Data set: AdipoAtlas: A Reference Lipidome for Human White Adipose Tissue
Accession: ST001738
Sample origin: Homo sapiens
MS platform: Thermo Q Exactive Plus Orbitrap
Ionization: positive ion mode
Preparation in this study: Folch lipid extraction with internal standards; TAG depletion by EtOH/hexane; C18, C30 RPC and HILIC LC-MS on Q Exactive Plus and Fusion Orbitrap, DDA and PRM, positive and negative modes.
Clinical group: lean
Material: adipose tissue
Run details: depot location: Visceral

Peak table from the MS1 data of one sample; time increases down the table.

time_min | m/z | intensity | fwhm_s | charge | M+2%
3.76 | 756.509 | 2.6e5 | 7 | 2 | -
3.77 | 781.594 | 1.7e6 | 12 | - | -
3.77 | 746.510 | 1.4e6 | 9 | 1 | -
3.77 | 766.575 | 6.5e5 | 10 | - | -
3.77 | 762.473 | 5.2e5 | 8 | 1 | -
3.77 | 764.559 | 5.2e5 | 9 | 1 | -
3.77 | 736.528 | 3.6e5 | 12 | 1 | -
3.77 | 698.444 | 2.6e5 | 22 | - | -
3.78 | 221.170 | 1.5e6 | 8 | 2 | -
3.78 | 214.096 | 3.9e5 | 4 | - | -
3.79 | 653.929 | 2.1e6 | 53 | 1 | -
3.79 | 381.741 | 5.7e5 | 6 | - | -
3.79 | 710.417 | 5.7e5 | 45 | - | -
3.79 | 605.080 | 3.8e5 | 3 | - | -
3.79 | 921.117 | 3.5e5 | 9 | - | -
3.79 | 620.424 | 2.6e5 | 6 | - | -
3.79 | 349.726 | 2.6e5 | 12 | - | -
3.80 | 230.248 | 1.3e6 | 6 | 1 | -
3.80 | 757.516 | 3.7e5 | 8 | 1 | -
3.80 | 743.501 | 2.4e5 | 7 | 2 | -
3.80 | 659.983 | 2.4e5 | 5 | - | -
3.81 | 214.084 | 3.5e5 | 9 | - | -
3.82 | 304.289 | 4.1e5 | 5 | - | -
3.82 | 340.210 | 3.1e5 | 11 | - | -
3.82 | 163.098 | 1.3e6 | 3 | - | -
3.82 | 792.554 | 1.2e6 | 10 | - | -
3.82 | 192.125 | 9.0e5 | 2 | - | -
3.82 | 178.109 | 8.0e5 | 3 | - | -
3.82 | 167.129 | 6.7e5 | 4 | - | -
3.82 | 167.093 | 4.3e5 | 3 | - | -
3.82 | 206.129 | 3.9e5 | 7 | - | -
3.82 | 624.101 | 2.7e5 | 5 | - | -
3.83 | 153.114 | 2.0e6 | 2 | - | -
3.83 | 151.098 | 1.8e6 | 2 | - | -
3.83 | 190.109 | 6.5e5 | 3 | - | -
3.83 | 524.380 | 6.1e5 | 9 | - | -
3.83 | 194.140 | 5.2e5 | 4 | - | -
3.83 | 180.125 | 4.6e5 | 2 | - | -
3.83 | 155.129 | 4.1e5 | 3 | - | -
3.83 | 152.118 | 3.6e5 | 3 | - | -
